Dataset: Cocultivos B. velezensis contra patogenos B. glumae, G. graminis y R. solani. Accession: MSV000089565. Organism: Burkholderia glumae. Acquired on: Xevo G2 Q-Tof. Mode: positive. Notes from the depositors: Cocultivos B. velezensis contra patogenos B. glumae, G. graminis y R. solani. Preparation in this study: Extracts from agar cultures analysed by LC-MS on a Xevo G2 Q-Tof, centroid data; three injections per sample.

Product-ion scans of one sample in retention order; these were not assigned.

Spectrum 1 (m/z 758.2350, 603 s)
73.0513;75  147.0706;308  149.0502;176  207.0380;164  221.0906;318  265.0268;64  267.0060;128  281.0575;999  282.0601;225  283.0563;123  324.9938;60  326.9735;262  341.0267;468  342.0252;100

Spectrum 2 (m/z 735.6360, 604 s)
88.0796;100  116.0747;528  140.1122;818  185.1333;999  203.1456;357  229.1197;102  352.2929;574  353.2946;144  403.3445;118  421.3496;218  439.3614;859  440.3638;178  457.3782;377  735.6318;295

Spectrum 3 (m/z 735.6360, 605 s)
97.0890;97  116.0751;706  140.1135;754  167.1236;93  185.1348;999  203.1449;238  352.2948;782  404.3470;104  421.3530;166  439.3635;818  440.3686;271  441.3586;103  457.3748;485  735.6426;351

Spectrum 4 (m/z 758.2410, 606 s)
147.0698;310  149.0490;177  207.0376;185  221.0909;332  267.0070;136  281.0589;999  282.0587;219  283.0561;110  326.9710;263  327.9722;86  341.0252;618  342.0242;126  355.0819;83  415.0464;122

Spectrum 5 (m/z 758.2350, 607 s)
73.0494;78  147.0702;289  149.0485;180  207.0377;197  221.0901;234  267.0062;88  281.0580;999  282.0571;207  326.9760;181  341.0263;442  342.0288;106  343.0256;85  355.0776;105  415.0478;84

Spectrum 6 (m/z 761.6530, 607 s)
116.0740;470  140.1113;873  185.1330;999  203.1447;344  236.1549;158  281.0586;344  282.0580;193  283.0563;180  343.0262;208  378.3077;583  465.3802;876  466.3781;256  483.3882;375  761.6495;327

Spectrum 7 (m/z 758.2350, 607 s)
147.0700;360  149.0495;196  207.0377;156  221.0900;248  267.0062;152  281.0578;999  282.0585;171  324.9947;95  326.9743;249  341.0257;509  342.0251;140  343.0234;68  355.0789;71  415.0502;71

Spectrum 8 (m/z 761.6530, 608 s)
116.0741;513  140.1109;847  185.1338;999  203.1454;321  281.0594;154  282.0599;176  283.0558;138  378.3056;545  379.3113;157  465.3784;825  466.3834;178  483.3900;375  484.3880;137  761.6525;330

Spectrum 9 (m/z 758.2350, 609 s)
147.0707;296  148.0711;60  149.0495;195  207.0391;164  221.0904;273  222.0936;59  267.0069;127  281.0584;999  282.0561;143  283.0565;58  326.9749;191  341.0246;452  342.0291;90  415.0477;102

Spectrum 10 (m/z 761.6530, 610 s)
116.0752;567  140.1117;999  149.0495;166  185.1345;983  203.1461;437  236.1582;157  281.0583;388  283.0549;237  378.3094;499  447.3681;203  465.3780;968  466.3855;282  483.3894;361  761.6583;331

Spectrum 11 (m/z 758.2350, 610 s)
147.0691;328  149.0498;172  207.0380;113  221.0898;295  267.0042;104  281.0585;999  282.0594;185  283.0579;96  299.0688;67  326.9756;227  341.0262;440  342.0289;114  355.0796;88  415.0431;70

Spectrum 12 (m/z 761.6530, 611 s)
116.0743;614  140.1110;999  147.0694;292  185.1336;925  203.1479;317  236.1513;400  281.0568;629  282.0644;292  283.0544;445  341.0193;255  378.3055;835  465.3801;942  466.3814;242  483.3944;273

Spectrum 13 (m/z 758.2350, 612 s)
73.0503;83  147.0708;348  149.0503;168  207.0370;171  221.0898;311  267.0064;93  281.0588;999  282.0599;170  283.0557;67  326.9749;253  341.0264;457  342.0273;130  355.0776;82  415.0473;87

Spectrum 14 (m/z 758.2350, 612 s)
147.0714;296  149.0500;162  207.0359;108  221.0920;216  267.0079;101  281.0584;999  282.0591;175  283.0582;82  283.2686;58  324.9906;81  326.9749;183  341.0251;365  343.0231;59  355.0802;62

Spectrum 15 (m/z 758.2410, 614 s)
147.0710;300  149.0510;175  207.0378;126  221.0904;261  267.0079;90  281.0587;999  282.0585;260  283.0558;100  324.9953;84  326.9720;173  341.0273;439  342.0250;94  355.0796;75  415.0483;94

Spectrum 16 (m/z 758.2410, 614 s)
73.0494;114  147.0704;335  149.0497;198  207.0381;211  221.0913;284  267.0070;113  281.0582;999  282.0596;166  283.0544;109  324.9911;75  326.9749;220  341.0263;536  342.0262;103  415.0493;79

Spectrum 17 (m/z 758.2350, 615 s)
73.0501;74  147.0698;353  149.0504;184  207.0391;157  221.0901;230  267.0066;129  281.0584;999  282.0597;175  283.0584;70  326.9749;247  341.0245;419  342.0291;118  355.0784;73  415.0487;88

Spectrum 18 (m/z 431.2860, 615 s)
73.0489;77  93.0726;44  95.0928;47  120.9843;64  138.0691;74  138.9943;99  169.0933;49  177.1167;55  229.1240;58  287.1718;172  288.1680;142  326.9694;104  328.9519;50  431.2850;999

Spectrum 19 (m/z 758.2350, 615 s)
73.0501;74  147.0704;273  149.0505;169  207.0397;142  221.0908;259  267.0065;107  281.0592;999  282.0587;192  283.0567;91  326.9745;292  341.0270;496  342.0243;101  343.0221;78  415.0471;98

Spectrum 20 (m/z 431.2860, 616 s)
81.0480;42  107.0597;31  120.9815;64  138.9912;81  149.0325;30  155.9951;62  229.1307;35  287.1676;330  288.1714;128  289.1794;58  326.9797;141  327.9626;69  339.2245;36  431.2854;999

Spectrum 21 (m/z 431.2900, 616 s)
79.0605;28  95.0891;24  105.0732;14  119.0938;13  139.9866;17  147.0681;13  151.0937;36  179.0269;17  229.1252;36  247.1387;14  287.1706;229  288.1722;54  326.9699;33  431.2866;999

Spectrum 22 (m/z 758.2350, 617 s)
147.0704;306  149.0504;138  207.0396;143  221.0897;280  267.0081;97  281.0581;999  282.0614;186  324.9937;69  326.9716;210  341.0263;501  342.0247;89  343.0220;65  355.0767;90  415.0483;69

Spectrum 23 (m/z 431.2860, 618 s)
91.0572;19  133.0758;6  229.1259;27  245.1221;6  287.1695;414  288.1709;46  289.1888;8  326.9783;7  431.2868;999

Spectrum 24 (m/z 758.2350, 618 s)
73.0502;70  147.0699;303  149.0504;191  207.0392;174  221.0907;302  267.0064;109  281.0577;999  282.0599;176  283.0606;77  324.9963;90  326.9741;197  341.0252;394  342.0251;108  355.0770;92

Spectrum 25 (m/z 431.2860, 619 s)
229.1254;24  245.1199;9  287.1681;428  288.1725;56  289.1747;7  431.2855;999

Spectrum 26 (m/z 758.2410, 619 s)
73.0497;90  147.0706;330  149.0492;231  207.0358;196  221.0914;283  267.0045;135  281.0581;999  282.0583;188  283.0558;78  326.9724;250  341.0256;483  342.0275;132  355.0794;72  415.0463;84

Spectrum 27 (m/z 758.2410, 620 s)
73.0493;61  147.0710;304  149.0494;178  207.0380;186  221.0906;251  267.0092;113  281.0587;999  282.0571;173  283.0552;121  326.9760;185  341.0267;436  342.0282;99  355.0751;86  415.0472;57

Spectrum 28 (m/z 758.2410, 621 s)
73.0497;61  147.0695;341  149.0485;229  207.0383;138  221.0908;299  267.0087;74  281.0585;999  282.0598;197  283.0546;56  299.0671;60  326.9751;186  341.0266;474  342.0260;141  355.0781;62

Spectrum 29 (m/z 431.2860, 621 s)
91.0598;27  120.9815;7  229.1226;17  245.1227;11  287.1700;411  288.1740;46  289.1786;6  431.2873;999

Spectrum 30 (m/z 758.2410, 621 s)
147.0704;298  149.0499;158  207.0389;168  221.0901;323  267.0076;133  268.9935;66  281.0597;999  282.0603;161  283.0540;88  326.9738;210  341.0271;482  342.0245;115  355.0751;69  415.0458;67

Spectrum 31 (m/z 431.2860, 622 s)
120.9795;8  149.0265;10  229.1253;24  266.0908;6  287.1685;419  288.1721;61  326.9744;5  431.2851;999

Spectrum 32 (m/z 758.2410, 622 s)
73.0499;61  147.0699;322  149.0493;161  207.0380;173  221.0910;279  267.0085;105  281.0584;999  282.0587;186  283.0565;82  326.9738;182  341.0255;374  342.0275;103  355.0800;81  415.0445;112

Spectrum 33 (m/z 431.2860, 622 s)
91.0578;26  120.9810;7  138.9922;10  149.0313;21  229.1277;32  230.1278;10  266.0825;7  286.0376;7  287.1690;410  288.1726;51  302.0630;12  326.9720;6  425.2990;5  431.2869;999

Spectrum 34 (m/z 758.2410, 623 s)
73.0503;59  147.0704;294  149.0495;166  207.0396;97  221.0902;235  267.0087;108  281.0581;999  282.0598;174  283.0555;71  326.9736;156  341.0270;400  342.0292;64  355.0735;62  415.0460;102

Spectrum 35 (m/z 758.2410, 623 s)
73.0497;79  147.0687;322  149.0510;206  207.0382;188  221.0908;311  267.0067;152  281.0586;999  282.0587;190  283.0590;87  326.9762;178  341.0277;583  342.0240;107  355.0780;81  415.0434;83

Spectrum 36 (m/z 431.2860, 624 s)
149.0278;221  150.0303;21  198.0379;21  229.1249;34  252.0730;30  266.0883;49  274.0711;37  286.0323;38  287.1688;427  288.1755;33  300.0508;37  301.0555;21  302.0680;29  431.2873;999

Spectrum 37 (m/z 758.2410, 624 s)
73.0500;83  147.0708;296  149.0497;157  207.0382;160  221.0905;279  267.0062;72  281.0590;999  282.0610;158  283.0561;93  326.9748;186  341.0260;485  342.0250;99  355.0770;62  415.0512;76

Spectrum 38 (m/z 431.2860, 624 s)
149.0279;340  238.0922;28  252.0691;28  266.0873;63  267.0922;34  274.0687;58  286.0341;81  287.1680;346  288.1738;47  300.0467;65  301.0549;45  302.0641;138  330.0899;30  431.2852;999

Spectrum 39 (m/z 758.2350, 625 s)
147.0699;327  149.0485;200  207.0396;152  221.0896;296  222.0914;55  267.0061;95  281.0583;999  282.0575;195  283.0571;94  326.9764;166  341.0255;418  342.0261;108  355.0780;73  415.0468;67

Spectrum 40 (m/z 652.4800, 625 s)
109.1068;79  121.1045;93  123.1196;59  125.0990;86  126.0379;111  137.0126;153  163.1507;73  270.2838;146  283.2674;999  284.2739;93  553.4821;57  616.4470;161  634.4567;59  652.4822;56

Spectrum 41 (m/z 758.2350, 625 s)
73.0512;75  147.0704;271  149.0496;168  207.0390;178  221.0905;245  267.0068;123  281.0579;999  282.0623;159  283.0567;63  326.9738;183  341.0267;480  342.0269;91  355.0773;65  415.0456;77

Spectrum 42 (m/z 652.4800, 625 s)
82.9915;96  95.0863;210  113.0614;81  121.1068;86  163.1509;109  171.1086;85  231.2154;91  270.2898;183  271.2826;171  283.2713;999  575.4326;119  616.4704;197  617.4691;94  634.4662;189

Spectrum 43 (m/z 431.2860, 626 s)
121.0317;58  149.0275;727  150.0339;66  172.0520;64  252.0707;127  266.0896;184  267.0960;65  274.0690;149  286.0337;74  287.1682;394  301.0573;100  302.0655;197  326.9730;49  431.2854;999

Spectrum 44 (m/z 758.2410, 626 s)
73.0504;75  147.0699;285  149.0493;184  207.0381;127  221.0910;221  267.0061;82  281.0586;999  282.0589;173  283.0580;84  324.9956;64  326.9735;160  341.0257;320  342.0265;89  415.0480;63

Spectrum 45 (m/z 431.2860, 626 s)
149.0275;844  150.0288;69  171.0499;63  172.0574;78  239.1028;88  252.0751;113  266.0899;165  267.0917;71  274.0734;127  286.0342;113  287.1688;438  300.0479;108  302.0607;63  431.2880;999

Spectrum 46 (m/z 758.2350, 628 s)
73.0508;66  147.0706;306  149.0497;177  207.0384;122  221.0907;284  267.0086;88  281.0591;999  282.0582;176  283.0550;67  326.9747;205  341.0269;435  342.0298;82  355.0785;78  415.0468;68

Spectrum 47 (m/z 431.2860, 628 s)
120.9817;185  122.0689;116  138.9936;115  149.0294;687  200.1344;75  252.0667;125  266.0870;166  274.0687;148  286.0365;82  287.1649;239  301.0636;113  302.0623;230  304.0531;77  431.2884;999

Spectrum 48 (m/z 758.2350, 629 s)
73.0508;57  147.0700;267  149.0500;196  207.0382;107  209.0196;50  221.0905;246  267.0071;112  281.0581;999  282.0589;154  283.0582;72  326.9764;168  341.0265;408  342.0242;98  415.0462;101

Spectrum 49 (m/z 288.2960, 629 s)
71.0934;85  81.0719;66  88.0789;999  91.0579;166  93.0749;266  95.0878;112  106.0895;938  122.1026;63  134.0190;80  139.9537;141  151.0937;146  248.9934;68  270.2918;80  288.2923;587

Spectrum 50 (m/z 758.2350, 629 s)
73.0504;64  147.0702;283  149.0502;169  207.0392;150  221.0902;278  267.0063;99  281.0584;999  282.0600;199  283.0561;97  326.9749;166  341.0261;415  342.0254;88  343.0232;53  355.0807;80

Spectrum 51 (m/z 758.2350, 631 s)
73.0505;65  147.0697;316  149.0508;162  207.0374;123  221.0896;284  267.0061;80  281.0583;999  282.0588;144  283.0546;79  326.9735;234  341.0261;475  342.0273;109  355.0761;81  415.0481;97

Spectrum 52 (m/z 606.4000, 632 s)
83.0903;12  89.0700;13  95.0894;21  156.1534;27  211.0927;15  283.2730;107  302.1764;10  307.9871;11  330.8343;25  348.2088;16  507.6942;14  520.3994;10  547.4235;14  606.4047;999

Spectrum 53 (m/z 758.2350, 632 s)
73.0508;65  147.0704;306  148.0695;63  149.0498;158  207.0394;143  221.0909;280  267.0071;110  281.0580;999  282.0582;194  283.0560;83  326.9747;206  341.0261;504  342.0268;111  415.0506;86

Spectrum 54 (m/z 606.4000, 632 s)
97.0739;13  113.0670;14  163.1465;16  209.1336;11  283.2687;49  304.2009;27  316.2464;47  345.1928;22  395.9871;14  497.4413;12  504.4324;19  553.8159;12  582.0020;12  606.4039;999

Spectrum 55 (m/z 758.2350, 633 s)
73.0501;47  147.0701;268  149.0509;155  207.0384;135  221.0910;239  267.0077;104  281.0586;999  282.0583;146  283.0591;52  326.9747;176  341.0259;441  342.0251;108  355.0802;63  415.0439;64

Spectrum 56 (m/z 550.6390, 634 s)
95.0894;5  111.0494;6  118.9589;5  135.1184;5  296.3416;14  298.3542;164  299.3570;28  550.6399;999

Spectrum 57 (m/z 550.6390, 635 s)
77.0373;5  97.1021;9  111.0468;17  121.1024;7  296.3374;10  298.3521;181  299.3553;27  300.3569;9  302.7213;5  550.6396;999

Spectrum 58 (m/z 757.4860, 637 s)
147.0699;63  267.1989;243  281.0571;274  315.1115;829  316.1158;65  333.1223;108  341.0244;123  413.2584;111  465.3634;999  466.3665;277  559.3186;220  611.4235;432  612.4271;152  757.4811;687

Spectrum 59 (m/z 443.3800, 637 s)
69.0733;322  79.0578;356  81.0734;619  83.0889;766  91.0596;286  93.0735;769  95.0890;757  97.0677;392  97.1045;801  107.0903;999  109.1037;406  121.1062;979  135.1214;630  163.1534;489

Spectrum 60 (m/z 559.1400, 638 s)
268.9979;7  559.1422;999

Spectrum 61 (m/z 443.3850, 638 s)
81.0729;640  83.0890;731  93.0734;805  95.0892;753  97.0684;500  97.1038;803  107.0891;999  109.1045;558  121.1059;823  125.0994;295  135.1213;737  149.1401;307  163.1534;891  191.1866;380

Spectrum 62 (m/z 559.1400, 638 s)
559.1441;999  559.4377;10

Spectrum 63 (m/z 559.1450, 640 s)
559.1425;999  559.2153;6

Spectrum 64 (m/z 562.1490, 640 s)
121.1017;9  215.1487;17  239.1148;12  333.2285;10  348.0846;11  452.3538;13  477.3275;14  533.9380;9  562.1432;999

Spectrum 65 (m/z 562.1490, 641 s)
121.1096;13  138.0689;28  174.1316;23  303.1924;13  323.1053;11  556.3923;22  562.1411;999

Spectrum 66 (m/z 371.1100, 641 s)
73.0501;597  133.0175;118  149.0482;77  222.9417;94  248.9944;246  250.9752;951  251.9747;176  252.9591;348  254.9409;77  265.0269;249  267.0068;999  268.0068;203  268.9922;332  281.0591;222

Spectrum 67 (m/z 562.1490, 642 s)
89.0613;21  93.0710;17  135.1190;15  149.0448;28  177.1315;26  203.0548;18  210.1308;14  252.1729;15  267.1862;23  420.3134;15  483.7966;15  504.3915;14  515.5488;17  562.1426;999

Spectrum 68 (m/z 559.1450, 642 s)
89.0649;9  121.0311;5  501.3854;8  559.1439;999

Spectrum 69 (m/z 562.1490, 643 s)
82.0440;44  121.1014;70  137.1014;76  179.1619;35  187.0967;35  197.0908;40  213.0886;36  216.0789;48  237.1480;89  271.1688;63  419.2311;35  484.8027;37  487.3205;36  562.1412;999

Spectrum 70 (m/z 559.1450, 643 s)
77.0396;5  89.0629;7  223.0844;6  260.1096;5  269.0121;5  432.7462;5  446.1529;5  501.3841;17  549.7871;6  559.1439;999

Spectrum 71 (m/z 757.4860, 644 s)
147.0703;308  149.0492;178  207.0379;143  221.0901;264  267.0075;95  281.0586;999  282.0586;147  315.1130;267  326.9738;194  341.0263;462  415.0430;94  465.3651;367  611.4246;150  757.4849;297

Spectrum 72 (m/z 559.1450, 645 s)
89.0638;20  95.0938;8  117.9535;6  174.1349;10  179.1733;7  249.1363;6  270.2651;15  298.2769;6  335.8944;6  447.3775;7  474.0091;11  501.3887;57  502.3683;6  559.1433;999

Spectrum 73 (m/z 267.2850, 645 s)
71.0632;999  71.0875;39  85.1030;39  88.0786;47  113.0272;50  113.9367;117  117.0760;45  148.0936;73  161.0978;47  189.1157;50  192.9915;98  208.0349;72  250.9815;198  267.2882;417

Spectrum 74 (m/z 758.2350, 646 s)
147.0700;317  149.0495;213  207.0386;151  221.0905;258  267.0078;103  281.0580;999  282.0592;185  283.0539;83  315.1124;117  326.9754;207  341.0259;539  342.0278;101  415.0449;82  465.3647;155

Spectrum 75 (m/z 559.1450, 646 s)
99.0891;16  123.0850;20  133.1037;27  172.1345;19  204.1012;21  271.1073;19  313.2938;18  358.0949;25  382.3135;23  471.3668;20  501.3829;64  502.3829;19  515.4301;17  559.1434;999

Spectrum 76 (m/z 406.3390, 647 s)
121.0815;246  122.0881;189  123.0944;83  132.0762;79  133.0813;983  151.0921;999  152.0921;110  165.1103;117  169.1039;124  248.9733;120  250.1897;106  360.3362;559  361.2393;101  406.3358;158

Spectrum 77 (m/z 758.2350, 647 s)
147.0698;304  149.0497;181  207.0396;138  221.0900;221  267.0068;85  281.0577;999  282.0580;167  315.1122;97  326.9744;185  341.0253;442  342.0253;89  355.0793;67  415.0479;68  465.3660;138

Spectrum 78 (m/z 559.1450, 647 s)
93.0798;80  116.0610;69  133.0899;60  186.1077;115  200.0095;83  252.1305;71  267.2427;66  387.2842;81  416.1541;65  501.3862;266  502.3993;131  512.4665;63  519.3600;74  559.1382;999

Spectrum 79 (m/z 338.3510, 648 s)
69.0740;480  79.0565;444  81.0737;595  83.0896;518  86.0623;224  91.0568;336  93.0735;999  95.0892;855  97.0698;646  97.1057;630  100.0800;272  107.0902;410  121.1042;327  139.1144;223

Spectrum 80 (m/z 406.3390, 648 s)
81.0723;69  107.0631;543  108.0746;75  109.0793;310  121.0797;358  122.0874;134  123.0962;142  133.0801;312  134.0796;127  151.0917;999  169.1033;269  170.0988;59  360.3259;240  361.3406;91

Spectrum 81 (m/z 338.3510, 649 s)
77.0411;309  79.0569;341  81.0740;599  83.0895;999  91.0580;326  93.0736;970  95.0894;981  97.0690;441  97.1040;692  107.0908;430  111.0820;440  114.0944;260  121.1062;333  135.1206;374

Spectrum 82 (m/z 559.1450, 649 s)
91.0564;234  103.9521;234  119.8898;141  176.1566;141  193.0720;160  221.1395;137  241.1898;465  261.1613;145  275.1704;137  301.1601;191  386.1067;180  481.2801;274  501.4103;141  559.1511;999

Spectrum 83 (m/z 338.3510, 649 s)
69.0739;690  79.0581;668  81.0728;638  83.0892;936  91.0580;461  93.0739;999  95.0894;945  97.0698;415  97.1061;536  100.0778;335  107.0893;700  109.1050;318  121.1055;384  135.1208;441

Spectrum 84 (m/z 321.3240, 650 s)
69.0727;134  79.0590;168  80.0545;148  81.0739;150  93.0728;242  95.0891;213  105.0756;150  189.0435;320  205.0162;143  248.9965;999  250.9906;177  265.0268;211  267.0288;188  281.0578;446

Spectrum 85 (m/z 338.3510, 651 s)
69.0728;661  79.0571;395  81.0725;788  83.0887;999  91.0587;334  93.0726;818  95.0884;863  97.0689;402  97.1051;653  107.0887;541  109.1037;307  121.1045;450  125.0993;229  135.1214;358

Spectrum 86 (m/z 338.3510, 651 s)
69.0738;582  77.0419;291  79.0579;328  81.0733;766  83.0885;999  91.0573;251  93.0729;498  95.0888;896  97.0683;395  97.1044;813  107.0904;571  111.0856;348  121.1051;355  135.1223;333

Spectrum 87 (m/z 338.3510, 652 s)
69.0735;319  77.0416;238  79.0575;364  81.0731;605  83.0903;999  93.0741;897  95.0901;725  97.0694;384  97.1052;719  100.0776;426  107.0896;489  111.0832;331  121.1058;283  135.1229;272

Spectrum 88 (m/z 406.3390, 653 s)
123.0956;49  151.0925;61  161.1038;80  165.0236;102  178.1048;67  254.3141;57  255.0181;89  265.1743;50  284.2666;169  320.2345;45  338.3475;71  360.3323;999  361.3347;162  406.3340;127

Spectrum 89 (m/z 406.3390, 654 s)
81.0714;167  82.0693;75  107.0664;72  109.1126;100  122.9917;68  123.0939;77  125.0086;133  133.0763;96  133.0863;109  147.0987;55  184.0732;74  353.2586;55  360.3291;999  361.3391;111

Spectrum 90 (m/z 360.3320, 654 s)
77.0419;91  80.0513;98  81.0738;95  88.0244;999  93.0741;84  105.0759;93  116.0570;498  121.0786;307  122.0878;102  127.0622;84  140.0867;80  207.1225;75  245.0481;175  327.9803;103

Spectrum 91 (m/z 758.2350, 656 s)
73.0507;64  147.0709;310  149.0509;167  207.0390;147  221.0905;278  267.0066;105  281.0591;999  282.0602;188  283.0570;66  326.9758;215  341.0266;484  342.0271;114  355.0807;72  415.0461;70
